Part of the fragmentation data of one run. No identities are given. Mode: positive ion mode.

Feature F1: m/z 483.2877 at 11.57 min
strong (>30%): 187.147 213.128 215.142
medium (5-30%): 107.087 131.084 185.130 199.109 199.150 216.144 217.152 232.139 233.159 447.284 465.305

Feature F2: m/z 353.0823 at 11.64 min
strong (>30%): 135.044
medium (5-30%): 136.048 149.023 323.093
weak (<5%): 145.064 151.038 173.066 201.072 203.070 265.076

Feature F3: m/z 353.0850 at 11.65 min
strong (>30%): 135.044
medium (5-30%): 136.046 149.022 173.062 323.082
weak (<5%): 109.104 159.176

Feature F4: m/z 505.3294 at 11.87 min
strong (>30%): 207.175 233.152 235.168
medium (5-30%): 149.130 165.129 187.148 189.164 205.149 208.179 216.149 231.171 234.161 235.250 236.171

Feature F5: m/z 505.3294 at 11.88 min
strong (>30%): 165.126 207.175 233.153 235.168
medium (5-30%): 149.134 187.150 189.162 208.175 215.142 216.146 217.166 234.164 236.174 253.201

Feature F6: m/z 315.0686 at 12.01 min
strong (>30%): 300.064
medium (5-30%): 168.007 301.067
weak (<5%): 145.097 176.122

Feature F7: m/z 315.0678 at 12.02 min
strong (>30%): 300.063
medium (5-30%): 301.067
weak (<5%): 68.995 168.006 187.114 300.195 301.190 302.084

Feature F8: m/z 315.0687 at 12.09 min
strong (>30%): 300.063
medium (5-30%): 301.065
weak (<5%): 135.041 140.008 168.012 297.067 302.064

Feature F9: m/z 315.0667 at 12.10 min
strong (>30%): 300.064
medium (5-30%): 301.062
weak (<5%): 112.018 168.006 207.186 227.129 270.092 285.043 302.067

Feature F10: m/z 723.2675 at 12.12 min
strong (>30%): 163.038 233.154
medium (5-30%): 131.049 147.115 164.043 181.052 187.151 205.163 215.144 293.108 395.172 413.219 431.211 455.134

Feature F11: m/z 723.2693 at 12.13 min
strong (>30%): 163.038 233.153
medium (5-30%): 131.049 164.038 181.050 187.148 205.157 215.145 234.155 251.162 293.104 377.166 395.200 413.200

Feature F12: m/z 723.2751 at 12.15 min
strong (>30%): 163.039 233.152
medium (5-30%): 131.051 164.040 181.053 187.148 205.159 215.143 234.156 251.168 293.100 377.180 395.185 413.207

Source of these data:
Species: Eremophila interstans
MS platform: micrOTOF-Q II
Phylogenetic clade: h
Material: leaf extract
Setting: eremean
Data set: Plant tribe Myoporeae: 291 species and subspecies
